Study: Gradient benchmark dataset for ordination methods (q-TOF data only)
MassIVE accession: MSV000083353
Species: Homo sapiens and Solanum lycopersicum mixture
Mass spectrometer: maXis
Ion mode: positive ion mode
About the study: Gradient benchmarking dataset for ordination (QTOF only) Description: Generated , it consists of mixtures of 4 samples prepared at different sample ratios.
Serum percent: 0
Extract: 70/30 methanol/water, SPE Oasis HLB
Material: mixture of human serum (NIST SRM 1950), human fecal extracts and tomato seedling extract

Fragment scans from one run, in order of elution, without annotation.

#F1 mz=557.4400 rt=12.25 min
123.0395|35
137.0605|30
155.0752|35
199.0286|28
209.0778|32
557.4408|1000

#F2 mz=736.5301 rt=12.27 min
137.0580|9
184.0742|11
201.0332|9
304.2621|13
318.2609|8
335.2531|12
342.2754|9
482.3044|15
482.3436|8
597.4933|11
623.4327|32
627.4586|29
627.5110|8
736.5333|1000

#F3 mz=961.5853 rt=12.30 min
335.2560|8
337.2758|5
347.0921|6
681.3475|62
682.3510|21
683.3564|59
684.3640|23
799.5242|13
800.5306|7
959.4849|5
961.5855|1000

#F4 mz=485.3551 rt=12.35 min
123.0786|55
181.0863|87
228.2352|241
247.2487|57
255.2265|98
256.2617|66
283.2631|223
483.3482|64
485.3590|1000

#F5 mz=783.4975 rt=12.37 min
184.0735|1000
185.0386|30
505.2812|153
506.2697|35
519.2935|189
520.2943|75
668.4561|41
781.5098|33
783.4972|956

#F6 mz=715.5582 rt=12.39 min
233.2259|37
245.2258|45
250.2520|101
262.2524|1000
263.2557|196
272.2580|50
280.2625|108
504.4785|35
516.4763|131
517.4789|50
518.4897|36
534.4877|86
535.4899|34

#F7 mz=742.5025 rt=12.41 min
184.0706|270
245.2269|138
262.2522|1000
263.2521|124
355.2062|128
414.2137|335
516.4792|181
534.4910|192
608.4178|166
627.4587|312
628.4669|131
738.5358|173
739.5465|454
740.5468|141

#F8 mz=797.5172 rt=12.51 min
79.0532|24
135.0397|23
159.1141|26
184.0720|59
497.2965|27
517.2535|26
519.2549|46
519.2892|46
736.4866|23
736.5392|56
737.5352|41
795.1646|33
795.5020|166
797.5198|1000

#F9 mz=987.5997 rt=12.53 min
347.1043|24
681.3468|93
682.3391|43
709.3566|33
745.5030|25
825.5369|28
987.5991|1000

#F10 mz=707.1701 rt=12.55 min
121.1000|77
184.0727|184
223.0580|79
293.2066|58
300.0597|59
355.0715|69
357.0625|65
359.0299|66
495.2565|130
551.3302|66
595.4659|267
596.4733|71
607.3965|59
707.1682|1000

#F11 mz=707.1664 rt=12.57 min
184.0724|27
223.0637|41
224.0636|38
225.0572|31
299.0620|56
300.0608|44
301.0607|40
355.0688|64
356.0679|39
357.0687|79
359.0241|33
361.0266|55
373.0979|23
707.1667|1000

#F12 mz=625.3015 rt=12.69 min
393.9708|41
455.9867|36
475.9941|31
477.9899|57
540.0056|151
541.0085|43
558.0166|54
622.0289|1000
623.0312|310

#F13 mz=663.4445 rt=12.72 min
301.1887|66
307.1040|77
383.1407|131
409.2539|52
439.2065|221
440.2099|129
495.2627|1000
496.2626|287
497.2849|51
551.3295|478
552.3264|155
607.3897|157
608.3996|106
622.0269|108

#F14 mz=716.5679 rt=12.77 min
95.0844|74
121.1008|72
135.1153|86
247.2405|91
262.2530|107
264.2696|151
272.2587|272
282.2783|358
283.2833|123
507.4026|71
536.4999|1000
537.5062|350
554.5090|134
555.5258|79

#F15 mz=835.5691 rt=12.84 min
110.1032|65
135.1130|96
147.1168|59
159.1189|95
173.1350|76
184.0766|117
259.2061|57
261.2214|261
335.2579|1000
336.2590|289
337.2737|126
595.4720|105
613.4866|75
614.4877|57

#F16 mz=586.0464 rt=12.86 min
205.1590|62
289.9397|70
290.9278|52
331.9539|60
352.9453|56
371.9866|54
393.9672|115
455.9927|57
475.9928|188
494.0084|104
496.0036|55
558.0171|1000
559.0170|113
586.0458|270

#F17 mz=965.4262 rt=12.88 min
519.2938|145
520.3034|35
797.4095|52
797.5165|1000
798.4478|61
798.5172|453
799.5152|168

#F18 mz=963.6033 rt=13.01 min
83.0737|22
261.2216|24
313.2661|31
335.2582|24
349.2092|18
521.3067|17
683.3639|118
684.3417|23
963.6047|1000

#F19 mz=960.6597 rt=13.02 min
177.1186|249
245.2257|286
261.2280|340
313.2711|732
335.2609|541
336.2574|234
337.2685|1000
338.2707|310
599.5102|292
600.5119|313
617.5238|471
683.3710|921
684.3465|337

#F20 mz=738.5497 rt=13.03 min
119.0909|34
134.9785|54
259.1983|32
269.1884|37
278.1766|38
306.2810|44
313.2697|71
373.2277|41
625.4465|126
626.4637|72
627.4662|74
628.4616|46
736.5540|37
738.5494|1000

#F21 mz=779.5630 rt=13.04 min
109.1014|57
149.1291|75
184.0727|1000
185.0780|73
261.2219|114
262.2256|55
319.2274|57
323.2595|83
335.2564|105
337.2744|222
338.2701|58
339.2858|148
617.5080|85
651.4457|73

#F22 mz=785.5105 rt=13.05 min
184.0732|1000
185.0802|57
507.2913|47

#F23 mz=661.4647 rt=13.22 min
237.1107|67
349.1985|414
383.1422|82
405.2195|175
439.2032|372
440.2038|70
495.2621|1000
496.2671|209
550.4917|63
551.3245|475
552.3250|126
607.3887|204
608.3958|163
661.4619|713

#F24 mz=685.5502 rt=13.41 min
111.1144|64
161.1303|74
169.0279|100
173.0150|67
175.1500|70
185.0755|62
197.0805|65
223.0918|85
311.2552|58
573.4744|64
575.4945|82
575.5291|79
683.5244|65
685.5518|1000

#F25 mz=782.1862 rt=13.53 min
167.0540|45
184.0728|1000
185.0765|97
223.0656|46
225.0599|50
301.0587|63
302.0594|42
355.0659|82
356.0721|61
357.0675|91
358.0685|53
359.0651|38
362.0257|38
782.1876|737

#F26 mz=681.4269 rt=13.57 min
481.2127|405
482.2221|170
495.2667|231
513.2433|1000
514.2415|253
535.3025|188
536.3031|152
537.2759|636
538.2814|212
569.3053|628
570.2999|320
591.3654|194
625.3651|515
626.3620|177

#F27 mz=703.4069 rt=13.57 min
228.1463|90
483.2260|105
497.2804|208
631.3206|73
645.3665|209
646.3649|91
671.3845|1000
672.3885|468
673.3892|173
685.3916|110
689.3953|183
690.3964|72
701.5461|78
703.4102|914

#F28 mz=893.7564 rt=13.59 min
163.1098|58
165.0912|302
166.0941|46
205.1204|38
219.1368|37
429.3727|1000
430.3760|312
431.3789|41

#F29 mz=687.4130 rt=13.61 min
109.0976|23
169.0264|23
179.0719|37
317.2508|29
337.2785|23
576.5048|24
629.4648|27
684.5418|27
685.3294|25
685.4360|725
685.5554|278
687.4170|1000

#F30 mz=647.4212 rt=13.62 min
91.0551|25
109.0992|30
121.0991|21
147.1140|30
189.1655|23
423.1708|55
479.1348|21
479.2330|115
480.2389|46
535.2946|117
536.3091|22
591.3658|82
592.3610|43
647.4230|1000

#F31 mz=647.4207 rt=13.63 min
159.1131|24
291.0790|18
347.1375|19
367.1091|30
379.2932|19
423.1708|103
424.1734|20
479.2354|182
480.2375|69
535.2943|167
536.3026|53
591.3583|130
592.3676|42
647.4211|1000

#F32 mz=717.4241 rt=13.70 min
402.2860|329
416.3054|118
481.2442|178
497.2792|214
507.4071|111
655.3947|100
669.4023|814
670.4072|630
671.3915|108
672.4206|83
702.3990|1000
703.4077|371
704.4152|101
717.4252|230

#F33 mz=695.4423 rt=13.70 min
423.1802|249
453.1932|121
479.2362|579
480.2425|217
509.2411|180
535.2983|1000
536.2983|292
565.3165|116
591.3597|830
592.3657|323
593.3652|97
647.4253|758
648.4254|237
649.4242|125

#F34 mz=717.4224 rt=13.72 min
228.1462|64
402.2837|118
416.3059|88
497.2777|229
498.2855|95
514.2446|64
669.4034|758
670.4100|440
671.4130|148
687.4176|117
702.4012|1000
703.4020|389
704.4006|77
717.4252|138

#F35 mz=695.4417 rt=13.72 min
159.1157|88
423.1748|186
453.1801|122
479.2349|519
480.2450|125
509.2469|188
527.2531|172
535.2974|1000
536.3060|349
583.3221|132
591.3580|777
592.3653|359
647.4250|522
648.4277|234

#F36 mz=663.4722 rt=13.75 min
147.1174|38
383.1404|130
421.2586|41
439.1396|51
439.1998|559
440.2092|139
495.2653|1000
496.2690|300
497.2784|104
551.3267|585
552.3327|93
607.3892|203
608.3896|138
663.4702|91

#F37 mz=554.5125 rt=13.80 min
233.2255|53
245.2247|85
250.2533|107
251.2630|59
256.2629|146
262.2521|1000
263.2511|312
280.2654|262
281.2679|86
283.1108|66
298.2796|132
316.2845|65
536.5025|91
537.5107|60

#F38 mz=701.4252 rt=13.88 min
117.9578|23
151.0474|15
165.0567|15
165.1262|17
197.0804|14
221.1268|21
233.1094|15
237.1084|21
253.1416|19
350.2833|15
671.3725|18
699.4058|15
699.5038|31
701.4294|1000

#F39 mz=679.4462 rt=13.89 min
437.1870|161
439.2023|115
493.2511|651
494.2503|203
495.2605|234
549.3121|1000
550.3163|357
551.3274|198
605.3732|838
606.3791|293
607.3819|105
661.4371|511
662.4390|163
679.4479|135

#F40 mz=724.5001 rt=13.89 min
495.2668|579
496.2642|395
549.3110|681
551.3268|637
552.3311|389
605.3740|1000
606.3828|269
607.3910|503
661.4369|814
662.4431|401
663.4537|275
664.4642|243
679.4511|368
685.4383|488

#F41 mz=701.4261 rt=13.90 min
209.0767|7
259.1668|5
335.1881|8
575.5071|7
671.3895|10
699.5474|7
701.4301|1000

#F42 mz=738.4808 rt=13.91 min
306.2791|96
337.2735|142
439.2062|245
455.2045|94
495.2721|194
511.2608|819
512.2628|205
551.3282|196
567.3239|1000
568.3190|319
623.3835|800
624.3871|303
679.4467|428
680.4507|249

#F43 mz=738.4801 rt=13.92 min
304.2628|91
439.2062|172
455.1882|105
495.2668|185
496.2670|106
511.2605|692
512.2636|313
551.3318|232
567.3222|1000
568.3268|413
623.3881|787
624.3867|442
679.4492|507
680.4570|208

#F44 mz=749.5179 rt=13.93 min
137.0550|53
181.0814|35
231.1789|73
277.1792|85
278.1865|59
493.2801|198
494.2746|55
495.2598|50
497.3036|84
498.2986|46
589.4485|42
621.4698|34
709.3633|38
749.5153|1000

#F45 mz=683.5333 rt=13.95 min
439.1938|95
440.2062|116
493.2523|133
495.2481|102
495.2781|140
496.2694|136
497.2765|86
511.2644|120
512.2702|144
550.3085|179
551.3288|186
606.3741|143
607.3818|99
683.5372|1000

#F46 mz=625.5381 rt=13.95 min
393.9707|51
455.9852|38
475.9939|64
477.9890|71
540.0048|168
541.0091|85
558.0159|61
622.0292|1000
623.0320|653
624.0333|123

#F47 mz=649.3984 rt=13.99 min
307.1059|218
331.1126|243
363.1717|405
387.1714|1000
388.1759|176
419.2313|158
481.2145|197
495.2612|153
537.2740|882
538.2818|430
593.3326|440
594.3439|280
647.4111|179
649.4070|229

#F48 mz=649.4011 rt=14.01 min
307.1082|163
331.1113|210
363.1727|324
364.1747|99
387.1689|589
388.1776|124
425.1497|168
481.2120|488
495.2652|171
537.2723|1000
538.2802|201
593.3383|472
647.4204|142
649.3965|220

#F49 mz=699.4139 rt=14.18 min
95.0859|42
117.9591|34
119.0841|49
137.0586|41
175.1557|42
237.2282|50
262.2259|37
275.1611|43
275.2034|57
308.2043|37
536.3046|52
571.4642|48
585.4679|41
699.4153|1000

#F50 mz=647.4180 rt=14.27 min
197.0753|82
387.1832|75
423.1700|109
479.2330|502
480.2336|137
481.2137|77
535.2960|878
536.2474|71
536.3000|450
537.2646|155
591.3596|702
592.3591|405
593.3622|82
647.4226|1000

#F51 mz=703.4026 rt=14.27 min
245.2225|78
277.0641|94
483.2338|178
575.5023|69
605.3838|79
645.3636|201
647.3519|67
655.3530|79
671.3859|1000
672.3879|464
673.3945|108
685.4154|83
701.4286|458
701.5656|68

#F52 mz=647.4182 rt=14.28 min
347.1422|46
367.1054|54
403.2027|44
423.1702|132
479.2356|498
480.2361|168
535.2062|48
535.2972|1000
536.3015|346
537.3018|86
591.3588|875
592.3643|385
593.3694|56
647.4194|889

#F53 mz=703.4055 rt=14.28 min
228.1501|53
481.2490|44
483.2292|173
631.3195|63
645.3683|147
646.3691|86
655.3431|47
671.3837|1000
672.3842|424
673.3868|114
685.3947|129
686.3958|43
701.4238|104
703.4136|265

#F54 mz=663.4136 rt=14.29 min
383.1407|132
439.2003|360
440.2016|168
493.2378|47
495.2652|1000
496.2675|389
497.2724|76
551.2922|300
551.3318|585
552.3354|170
607.3564|285
607.3784|293
608.3615|118
663.4163|437

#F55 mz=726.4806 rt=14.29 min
495.2563|117
496.2718|132
535.2969|206
551.3165|120
591.3573|505
592.3679|203
597.4893|145
608.3796|139
647.4212|1000
648.4208|536
649.4404|136
664.4440|125
685.4345|723
686.4445|328

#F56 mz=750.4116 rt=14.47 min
137.0599|48
211.0938|44
239.0808|46
597.4813|48
619.4711|199
637.4835|62
653.3224|60
696.3631|45
709.3149|72
709.3790|1000
710.3826|489
711.3765|563
712.3860|139
731.4764|58

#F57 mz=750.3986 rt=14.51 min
134.9827|54
590.4661|32
619.4696|87
693.3408|35
709.3784|1000
710.3847|426
711.3768|511
712.3833|172
731.4711|38

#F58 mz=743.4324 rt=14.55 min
123.0417|69
197.0758|61
239.0921|42
311.2585|50
335.2216|42
419.2348|88
459.2593|44
630.4810|43
633.4356|44
684.4185|44
702.3980|177
703.3989|66
741.4651|94
743.4379|1000

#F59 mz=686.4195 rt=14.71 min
95.0830|778
193.0909|849
573.4697|778
575.4990|1000

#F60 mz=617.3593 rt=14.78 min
115.0770|204
123.0742|179
163.1072|170
181.0848|270
211.0961|217
219.1552|240
219.1790|508
249.1040|181
289.9412|362
455.9814|234
477.9539|177
519.9906|187
540.0024|1000
558.0282|292

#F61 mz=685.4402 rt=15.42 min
223.0923|21
369.1364|17
555.2806|19
685.4344|1000

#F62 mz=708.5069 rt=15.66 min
383.1361|39
439.2033|205
495.2658|928
496.2694|303
497.2693|71
551.3268|1000
552.3329|274
553.3440|51
607.3878|642
608.3970|226
609.4046|53
663.4542|385
664.4506|153
665.4557|37

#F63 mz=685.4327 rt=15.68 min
685.4353|1000

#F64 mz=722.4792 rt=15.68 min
439.2040|71
495.2667|222
496.2761|46
551.3265|251
552.3359|119
553.3345|53
607.3897|183
608.3987|94
663.4518|156
664.4748|37
685.4361|1000

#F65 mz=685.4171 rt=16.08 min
249.1111|1000

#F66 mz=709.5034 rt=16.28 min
307.1182|46
439.2079|280
495.2615|1000
496.2670|302
551.2481|65
551.3318|796
552.3333|232
597.4894|46
607.3976|709
608.3943|233
609.3969|112
663.4496|275
664.4409|117
665.4559|62

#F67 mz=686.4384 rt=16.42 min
123.0414|31
223.0851|27
237.1097|27
301.1686|28
686.4396|1000

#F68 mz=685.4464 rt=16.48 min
359.1157|617
373.1417|745
683.6273|1000

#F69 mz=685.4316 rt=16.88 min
179.0697|12
251.1347|13
685.4361|1000
